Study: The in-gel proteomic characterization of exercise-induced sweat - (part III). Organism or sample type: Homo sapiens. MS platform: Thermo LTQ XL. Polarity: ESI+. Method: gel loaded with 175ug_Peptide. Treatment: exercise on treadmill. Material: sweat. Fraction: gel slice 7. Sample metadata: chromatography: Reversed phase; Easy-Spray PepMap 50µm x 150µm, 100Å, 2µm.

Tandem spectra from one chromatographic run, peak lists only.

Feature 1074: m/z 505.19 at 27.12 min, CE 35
strong (>30%): 227.09 477.19 487.03
medium (5-30%): 293.16 342.19 389.93 390.95 410.93 432.90 461.06 468.69 485.05 486.30 487.95

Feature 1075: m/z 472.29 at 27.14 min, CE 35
strong (>30%): 255.20 272.16 454.17
medium (5-30%): 175.14 212.15 254.12 379.03 426.15 427.16 436.12 437.11 442.28 453.24 455.20

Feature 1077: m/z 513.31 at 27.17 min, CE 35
strong (>30%): 311.09 339.14 495.25 496.32
medium (5-30%): 155.09 175.14 268.04 356.25 416.53 451.18 453.32 478.31 479.33 494.49

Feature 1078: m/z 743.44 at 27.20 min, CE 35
strong (>30%): 725.32
medium (5-30%): 255.27 272.19 320.02 337.08 436.16 629.00 696.89 699.00 699.65 706.56 707.31 723.08 726.47

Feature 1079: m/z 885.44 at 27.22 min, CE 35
strong (>30%): 513.31
medium (5-30%): 770.82 866.54 867.33
weak (<5%): 496.22 788.86 825.36 840.59 848.69 849.58 868.28

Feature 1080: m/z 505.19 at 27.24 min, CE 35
strong (>30%): 227.09 487.04
medium (5-30%): 342.09 390.21 410.85 433.06 460.94 468.95 477.27 485.04 486.26 488.11 495.16 496.17

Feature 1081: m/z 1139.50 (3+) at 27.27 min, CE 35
strong (>30%): 513.36 1046.72 1121.52 1306.34 1452.44
medium (5-30%): 805.33 1046.07 1112.84 1120.50 1313.91 1385.11 1385.95 1420.83 1451.03

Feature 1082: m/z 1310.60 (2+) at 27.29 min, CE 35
strong (>30%): 513.37
medium (5-30%): 514.42 999.55 1104.64 1190.71 1262.24 1284.11 1292.50 1293.45 1603.89 1622.11 1695.65 1710.33 1815.00

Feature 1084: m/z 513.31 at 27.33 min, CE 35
strong (>30%): 268.08 311.20 339.25 495.22 496.32
medium (5-30%): 175.11 255.13 356.24 416.27 451.34 453.40 478.25 479.33 494.30

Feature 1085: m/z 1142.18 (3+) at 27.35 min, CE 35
strong (>30%): 513.28 1049.83 1310.48 1311.21 1318.33 1456.92
medium (5-30%): 805.34 1044.38 1049.08 1123.73 1124.60 1317.49 1346.41 1457.77

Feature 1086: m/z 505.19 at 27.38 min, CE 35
strong (>30%): 227.17 487.03
medium (5-30%): 342.22 390.18 391.03 410.98 432.91 459.23 461.04 466.94 469.07 477.22 486.30 488.03

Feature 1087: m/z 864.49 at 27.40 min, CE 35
strong (>30%): 708.51 804.43 845.88 846.60
medium (5-30%): 690.42 749.90 794.85 805.59 820.49 828.13 834.69 843.45 844.36 847.50

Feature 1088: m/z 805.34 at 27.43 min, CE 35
strong (>30%): 786.59 787.32
medium (5-30%): 438.19 509.22 668.82 690.31 691.06 716.35 733.86 758.75 760.14 761.48 768.92 788.30

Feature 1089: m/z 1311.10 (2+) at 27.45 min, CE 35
strong (>30%): 513.27
medium (5-30%): 514.46 936.46 1008.01 1104.68 1196.75 1228.30 1292.91 1293.99 1493.38 1614.60 1684.87 1696.60 1993.74

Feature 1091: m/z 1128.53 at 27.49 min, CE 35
strong (>30%): 513.47 1110.54
medium (5-30%): 999.58
weak (<5%): 496.40 932.63 1091.54

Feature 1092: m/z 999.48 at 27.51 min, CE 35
strong (>30%): 513.31
medium (5-30%): 962.92 981.28 982.56
weak (<5%): 495.49 496.50 628.60 884.73 902.02 939.02 952.61

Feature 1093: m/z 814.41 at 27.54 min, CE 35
strong (>30%): 513.32
medium (5-30%): 795.77 796.62
weak (<5%): 496.40 628.44 699.79 777.54 778.21 797.46

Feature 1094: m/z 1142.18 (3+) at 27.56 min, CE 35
strong (>30%): 513.38 1049.90 1311.00 1318.05 1457.39
medium (5-30%): 514.35 974.73 1043.96 1310.18 1311.90 1389.97 1390.66 1425.87 1456.45

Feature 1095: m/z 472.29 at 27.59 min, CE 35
strong (>30%): 255.14 453.51 454.21
medium (5-30%): 212.24 272.20 358.09 378.08 426.20 428.00 429.12 435.99 437.04 442.28 455.26

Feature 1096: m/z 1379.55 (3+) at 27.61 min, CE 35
strong (>30%): 1352.90
medium (5-30%): 1142.31 1186.31 1240.30 1294.26
weak (<5%): 1239.67 1260.35 1772.74

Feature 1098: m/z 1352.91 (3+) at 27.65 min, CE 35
strong (>30%): 1142.49 1186.56 1240.47 1294.60
medium (5-30%): 513.38 1049.84 1148.02 1201.84 1260.52 1456.35 1457.35 1603.89 1684.94 1773.20

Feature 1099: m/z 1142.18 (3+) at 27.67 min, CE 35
strong (>30%): 513.43 1049.44 1050.10 1310.93 1311.87 1318.06 1390.19 1456.92
medium (5-30%): 514.52 805.48 1044.07 1318.82 1346.65 1457.68

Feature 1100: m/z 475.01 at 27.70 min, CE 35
strong (>30%): 265.98 457.04
medium (5-30%): 232.08 380.92 431.07 439.13 455.20 456.21 458.11 474.84
weak (<5%): 436.95 444.70 447.19 454.26

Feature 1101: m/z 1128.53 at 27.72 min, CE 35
strong (>30%): 513.43 1110.57
medium (5-30%): 999.55 1109.86
weak (<5%): 496.28 988.20 994.99 1068.72 1071.72 1081.90 1091.70 1097.34 1111.52

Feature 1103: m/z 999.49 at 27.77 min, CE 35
strong (>30%): 513.36
medium (5-30%): 980.72 981.59 982.57
weak (<5%): 495.39 866.00 884.67 885.53 963.18

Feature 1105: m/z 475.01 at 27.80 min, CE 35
strong (>30%): 265.98 456.98
medium (5-30%): 232.06 381.03 429.06 431.11 438.83 454.87 456.10 458.04
weak (<5%): 360.37 361.19 447.10 474.89

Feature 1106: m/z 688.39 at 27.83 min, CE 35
strong (>30%): 401.17 470.35 521.22 539.29 652.14 669.84 670.71
medium (5-30%): 383.28 488.26 557.19 573.87 593.81 644.07 667.80

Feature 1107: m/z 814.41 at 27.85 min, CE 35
strong (>30%): 513.35
medium (5-30%): 777.88 795.45 796.18 797.26
weak (<5%): 699.74 793.71

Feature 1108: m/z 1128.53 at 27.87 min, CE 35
strong (>30%): 513.37 1110.57
medium (5-30%): 1109.94
weak (<5%): 982.57 999.26 1013.78 1058.22 1064.06 1068.58 1075.20 1079.07 1081.51 1092.79 1111.47

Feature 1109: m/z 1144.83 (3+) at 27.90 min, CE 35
strong (>30%): 513.36 1051.56 1052.25 1126.61 1313.02 1314.08 1321.22 1349.38 1393.39 1429.01 1459.59
medium (5-30%): 1031.22 1107.93 1460.86

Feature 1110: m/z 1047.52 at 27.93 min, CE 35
strong (>30%): 1003.51 1028.39 1029.58
medium (5-30%): 389.04 460.27 513.31 559.10 932.84 982.60 993.20 1010.85 1018.42 1022.40 1027.02

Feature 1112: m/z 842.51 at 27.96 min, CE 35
strong (>30%): 436.16 798.41 823.93 824.58
medium (5-30%): 255.27 454.17 513.38 535.29 553.25 728.08 806.03 812.67 821.99 825.57

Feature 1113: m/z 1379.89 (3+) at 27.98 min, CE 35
strong (>30%): 1352.86
medium (5-30%): 1142.15 1186.20 1240.47 1281.99 1294.12 1353.48 1772.42
weak (<5%): 1147.60 1319.58 1347.05 1360.90 1361.64 1603.83

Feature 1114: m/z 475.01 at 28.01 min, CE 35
strong (>30%): 266.04 456.92
medium (5-30%): 232.02 361.24 380.84 429.24 431.00 438.86 455.07 456.09 458.09 474.80
weak (<5%): 436.94 444.33

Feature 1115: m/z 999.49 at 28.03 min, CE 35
strong (>30%): 513.42 982.45
medium (5-30%): 980.37 981.41
weak (<5%): 495.77 496.45 672.27 825.51 884.72 945.36 954.92 961.22 963.19 978.95

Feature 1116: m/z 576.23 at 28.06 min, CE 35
strong (>30%): 298.22 557.60 558.21 559.03
medium (5-30%): 227.04 413.11 461.62 482.03 482.93 512.61 531.25 539.71 548.21 556.03

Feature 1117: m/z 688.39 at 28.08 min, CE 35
strong (>30%): 401.30 652.04 670.01
medium (5-30%): 383.12 470.25 488.39 521.16 539.22 573.93 634.15 641.89 643.94 667.95 670.97

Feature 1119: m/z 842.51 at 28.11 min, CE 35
strong (>30%): 436.12 798.48 824.51
medium (5-30%): 272.12 454.18 513.36 535.23 553.36 727.96 795.95 805.87 812.52 823.59 825.51

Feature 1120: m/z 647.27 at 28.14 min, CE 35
strong (>30%): 628.95
medium (5-30%): 369.24 421.06 484.25 532.41 533.10 552.87 601.00 602.35 603.06 610.98 616.83 619.30 626.94

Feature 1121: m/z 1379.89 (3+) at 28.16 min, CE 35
strong (>30%): 1240.62 1353.31
medium (5-30%): 1142.53 1186.62 1294.75 1773.75
weak (<5%): 1241.54 1294.13 1603.99

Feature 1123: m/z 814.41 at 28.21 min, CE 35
strong (>30%): 513.37
medium (5-30%): 699.92 777.76 795.89 797.04
weak (<5%): 495.49 628.42 677.74 699.30 700.97 721.37 776.07 793.81 794.88

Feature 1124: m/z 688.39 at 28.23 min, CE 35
strong (>30%): 401.19 652.13 670.36
medium (5-30%): 470.24 488.23 521.21 539.31 557.36 573.83 594.92 641.93 644.08 666.05 669.45

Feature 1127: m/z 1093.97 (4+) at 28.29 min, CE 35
strong (>30%): 907.77 948.46 1021.11 1142.52 1264.12
medium (5-30%): 980.62 1047.79 1049.66 1058.43 1075.52 1076.26 1184.68 1209.91 1487.18

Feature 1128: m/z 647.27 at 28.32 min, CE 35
strong (>30%): 610.97 628.58 629.24
medium (5-30%): 298.19 369.02 421.20 484.39 532.33 532.99 552.84 602.43 603.19 626.87 630.25

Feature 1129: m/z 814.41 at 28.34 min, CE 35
strong (>30%): 513.31
medium (5-30%): 699.80 778.13 795.42 796.13 797.25
weak (<5%): 628.38 677.91 754.65 767.82 769.28 770.13 775.92 794.18

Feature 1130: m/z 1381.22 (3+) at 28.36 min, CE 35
strong (>30%): 1353.78
medium (5-30%): 1187.08 1240.97 1241.66 1295.34
weak (<5%): 513.37 1094.39 1142.95 1143.64 1260.91 1299.71 1362.55 1773.78 1774.53

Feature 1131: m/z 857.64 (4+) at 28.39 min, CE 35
strong (>30%): 742.89 787.67 820.69 838.88 839.71
medium (5-30%): 647.10 743.84 788.49 810.57 812.67 821.61 837.99 879.11 1050.16

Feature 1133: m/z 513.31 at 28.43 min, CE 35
strong (>30%): 495.13 496.19
medium (5-30%): 175.04 268.12 311.27 339.16 356.25 399.07 419.02 453.32 468.77 476.83 479.29 494.33

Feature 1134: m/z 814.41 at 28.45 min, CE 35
strong (>30%): 513.34
medium (5-30%): 699.92 777.94 795.84 796.78
weak (<5%): 628.46 677.89 750.98 767.79 778.95 784.49 785.51 793.35 794.39

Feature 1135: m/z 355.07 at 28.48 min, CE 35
strong (>30%): 266.99 336.96
medium (5-30%): 285.06 309.08 311.06 327.01 334.89 336.32 338.05
weak (<5%): 260.93 310.28 319.10 339.17 354.83

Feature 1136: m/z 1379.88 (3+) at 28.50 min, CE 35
strong (>30%): 1240.48 1353.32
medium (5-30%): 1174.84 1186.37 1260.42 1294.60
weak (<5%): 1147.63 1231.97 1241.16 1261.14 1361.71 1362.53 1568.00 1626.60

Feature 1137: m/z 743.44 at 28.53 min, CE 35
strong (>30%): 629.01 707.03 724.88 725.76
medium (5-30%): 629.98 696.80 698.12 699.04 699.69 704.82 707.87 713.14 723.00 724.22

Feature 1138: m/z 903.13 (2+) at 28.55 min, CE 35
strong (>30%): 788.74 833.78 884.60 885.36 988.35
medium (5-30%): 513.30 767.32 811.17 856.86 864.89 866.85 883.86 935.82 1147.11

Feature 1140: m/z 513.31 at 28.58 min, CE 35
strong (>30%): 495.15 496.28
medium (5-30%): 175.11 268.23 311.21 339.17 399.16 418.89 451.14 453.36 469.13 478.05 479.44 494.38

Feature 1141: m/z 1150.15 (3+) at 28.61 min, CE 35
strong (>30%): 1123.58
medium (5-30%): 1057.62 1122.93 1132.14 1467.76
weak (<5%): 743.12 984.36 1124.74 1125.91 1321.60 1401.43 1428.33 1429.27

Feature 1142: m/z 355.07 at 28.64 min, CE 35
strong (>30%): 266.97 337.01
medium (5-30%): 284.85 311.02 327.17 336.35 337.97 354.88
weak (<5%): 260.83 309.15 318.99 326.30 335.04 339.06

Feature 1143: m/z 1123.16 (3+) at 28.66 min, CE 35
strong (>30%): 513.37 1030.88 1282.39 1283.25 1428.44
medium (5-30%): 955.22 1031.84 1102.80 1105.38 1106.39 1289.25 1318.25 1361.06 1429.34

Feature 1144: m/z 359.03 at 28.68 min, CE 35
strong (>30%): 341.07
medium (5-30%): 313.20 315.20 317.68 322.99 326.82 330.71 340.38 342.04 358.88
weak (<5%): 175.12 269.14 324.21 339.11

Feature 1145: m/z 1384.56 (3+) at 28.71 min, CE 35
strong (>30%): 1245.24 1357.66 1366.51
medium (5-30%): 1147.01 1286.84 1298.06 1298.88 1303.51 1323.48 1347.83 1361.73 1362.57 1365.72 1367.85

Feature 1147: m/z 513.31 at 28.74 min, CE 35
strong (>30%): 495.05 496.20
medium (5-30%): 175.03 268.14 311.25 339.21 398.78 419.13 453.37 468.96 477.30 479.37 493.07 494.29

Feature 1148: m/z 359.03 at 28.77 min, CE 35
strong (>30%): 341.04
medium (5-30%): 314.39 315.17 323.11 331.07 340.33 342.06
weak (<5%): 265.06 270.00 271.13 297.00 313.13 326.79 338.83

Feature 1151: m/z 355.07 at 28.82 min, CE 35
strong (>30%): 267.01 336.94
medium (5-30%): 285.03 311.11 318.94 327.03 338.09 354.68
weak (<5%): 240.74 282.61 309.17 314.02 334.94 339.04

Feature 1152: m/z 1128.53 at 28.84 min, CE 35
strong (>30%): 513.44 1110.54
medium (5-30%): 496.34 512.82 999.53 1013.76 1048.19 1074.92 1092.11 1093.66 1099.70 1103.43
weak (<5%): 1109.14 1111.58

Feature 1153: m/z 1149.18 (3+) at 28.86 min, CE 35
strong (>30%): 513.45 1050.23 1055.87 1056.69 1102.37 1112.90 1113.98 1130.44 1131.31 1132.24 1306.39 1319.82 1320.95 1465.73

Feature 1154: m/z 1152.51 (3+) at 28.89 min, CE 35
strong (>30%): 513.42 1049.80 1310.83 1311.84 1318.41 1470.59 1471.32
medium (5-30%): 514.33 1125.27 1133.68 1134.38 1346.46 1390.98 1472.25

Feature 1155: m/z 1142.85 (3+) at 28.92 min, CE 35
strong (>30%): 513.28 1049.96 1311.00 1318.06 1457.14
medium (5-30%): 1044.20 1104.52 1123.64 1124.43 1310.01 1389.91 1447.93 1457.91 1461.27

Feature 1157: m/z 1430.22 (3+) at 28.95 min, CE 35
strong (>30%): 1403.94
medium (5-30%): 1237.34 1291.41 1345.31
weak (<5%): 1193.08 1290.55 1311.08 1387.09 1397.98 1849.09 1849.79

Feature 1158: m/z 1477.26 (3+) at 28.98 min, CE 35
strong (>30%): 1294.34 1353.24 1379.61 1450.11
medium (5-30%): 1142.30 1186.35 1240.53 1260.40 1337.09 1380.22 1391.27 1455.04 1772.79 1929.83

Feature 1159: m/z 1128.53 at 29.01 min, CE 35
strong (>30%): 513.47 1110.56
medium (5-30%): 917.11 1019.68 1035.33 1066.13 1089.17 1107.95 1109.52 1111.40
weak (<5%): 999.85 1014.37 1045.29 1087.95

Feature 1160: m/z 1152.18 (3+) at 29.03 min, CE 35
strong (>30%): 513.41 1049.81 1125.09 1133.88 1310.49 1311.31 1470.82 1471.74
medium (5-30%): 1050.56 1059.95 1126.82 1326.07 1346.34 1390.11

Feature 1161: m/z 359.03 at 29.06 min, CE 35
strong (>30%): 340.90
medium (5-30%): 315.04 339.01 342.01 358.96
weak (<5%): 175.03 264.79 270.00 288.04 313.00 314.36 316.07 317.90 323.11

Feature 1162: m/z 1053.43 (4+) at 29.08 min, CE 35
strong (>30%): 825.85 895.48 928.03 968.73 977.43 1017.14 1026.64 1033.04 1034.64 1035.51 1193.36 1290.93
medium (5-30%): 1022.74 1100.91

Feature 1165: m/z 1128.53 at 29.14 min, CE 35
strong (>30%): 513.30 1110.10 1110.78
medium (5-30%): 989.02 1013.76 1014.59 1049.63 1055.77 1064.55 1072.82 1082.15
weak (<5%): 999.49 1091.99 1106.66

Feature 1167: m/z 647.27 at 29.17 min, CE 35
strong (>30%): 628.98
medium (5-30%): 484.26 510.87 532.77 550.63 553.00 586.86 600.98 602.13 603.14 610.94 626.94 628.09 630.11

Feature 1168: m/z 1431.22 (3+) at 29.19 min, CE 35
strong (>30%): 1291.16 1403.94
medium (5-30%): 1199.45 1237.51 1333.39 1345.46 1414.14 1889.56
weak (<5%): 1100.46 1192.60 1193.57 1337.42 1408.25 1412.54

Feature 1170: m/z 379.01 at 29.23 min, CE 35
strong (>30%): 360.10 360.94
medium (5-30%): 265.12 284.95 291.09 332.16 334.96 343.27 359.17 362.03
weak (<5%): 333.14 334.07 337.93 342.43

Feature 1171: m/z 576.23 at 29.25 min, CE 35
strong (>30%): 557.49 558.14
medium (5-30%): 298.14 413.19 461.94 481.96 530.17 532.15 538.03 539.69 540.31 548.14 556.11 559.02

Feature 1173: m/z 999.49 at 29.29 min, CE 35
strong (>30%): 513.39 980.85 982.66
medium (5-30%): 884.76 885.40 935.67 952.81 960.68 962.43 966.82 978.68 981.69
weak (<5%): 771.02 866.81

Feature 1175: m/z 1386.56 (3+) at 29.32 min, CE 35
strong (>30%): 1359.69
medium (5-30%): 1148.85 1192.89 1246.90 1300.91 1782.83
weak (<5%): 513.27 1267.32 1353.49 1359.00

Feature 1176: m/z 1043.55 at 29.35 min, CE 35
strong (>30%): 928.96 999.49 1025.39
medium (5-30%): 683.37 949.77 980.46 981.51 996.82 1001.78 1006.87 1007.77 1012.79 1022.86 1024.35

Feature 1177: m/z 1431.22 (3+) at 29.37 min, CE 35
strong (>30%): 1237.33 1291.60 1345.12 1403.91
medium (5-30%): 1233.37 1235.83 1301.19 1304.95 1311.27 1338.92 1345.74 1404.53 1406.31 1617.81

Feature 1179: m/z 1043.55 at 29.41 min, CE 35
strong (>30%): 928.87 999.43 1007.10 1024.68 1025.64
medium (5-30%): 552.32 906.68 942.88 969.26 981.65 1004.53 1013.00 1022.95 1026.66

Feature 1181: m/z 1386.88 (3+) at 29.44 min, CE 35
strong (>30%): 1359.58
medium (5-30%): 513.31 1148.78 1149.46 1246.36 1247.02 1300.64 1367.83
weak (<5%): 1192.57 1267.00 1299.55 1301.31 1358.97 1782.50

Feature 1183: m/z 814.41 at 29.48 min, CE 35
strong (>30%): 513.38 795.90
medium (5-30%): 699.82 700.88 717.79 767.69 769.90 776.01 777.97 779.05 795.09 796.81
weak (<5%): 496.45 793.89

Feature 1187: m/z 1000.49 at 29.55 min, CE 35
strong (>30%): 513.36 982.39
medium (5-30%): 514.28 886.00 945.61 952.52 955.43 964.04 976.60 981.31 983.44
weak (<5%): 940.88 956.42 965.23

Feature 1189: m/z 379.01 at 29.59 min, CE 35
strong (>30%): 360.10 360.90
medium (5-30%): 265.21 284.91 332.18 335.06 337.69 342.08 343.11 351.08 362.11 378.66
weak (<5%): 334.27 358.92

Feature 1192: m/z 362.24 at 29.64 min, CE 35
strong (>30%): 343.99
medium (5-30%): 268.03 315.89 317.92 319.05 320.92 334.02 342.69 345.05 361.94
weak (<5%): 268.95 325.81 326.92 334.94

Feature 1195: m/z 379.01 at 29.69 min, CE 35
strong (>30%): 360.23 361.05
medium (5-30%): 265.11 320.51 332.09 334.31 334.96 337.86 342.23 343.05 350.23 358.97 361.93 378.97

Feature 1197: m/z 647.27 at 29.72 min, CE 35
strong (>30%): 532.91 628.98
medium (5-30%): 369.33 510.85 551.07 552.79 576.29 601.10 603.04 608.69 610.92 627.01 628.22 630.04

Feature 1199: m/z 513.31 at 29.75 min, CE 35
strong (>30%): 495.02 496.13
medium (5-30%): 175.16 268.18 339.25 399.02 418.76 450.98 453.24 467.04 469.08 476.98 493.11 494.38

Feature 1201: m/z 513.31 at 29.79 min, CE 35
strong (>30%): 495.17 496.34
medium (5-30%): 175.17 268.08 311.03 339.41 399.11 418.82 453.54 468.87 477.05 478.19 492.99 494.43
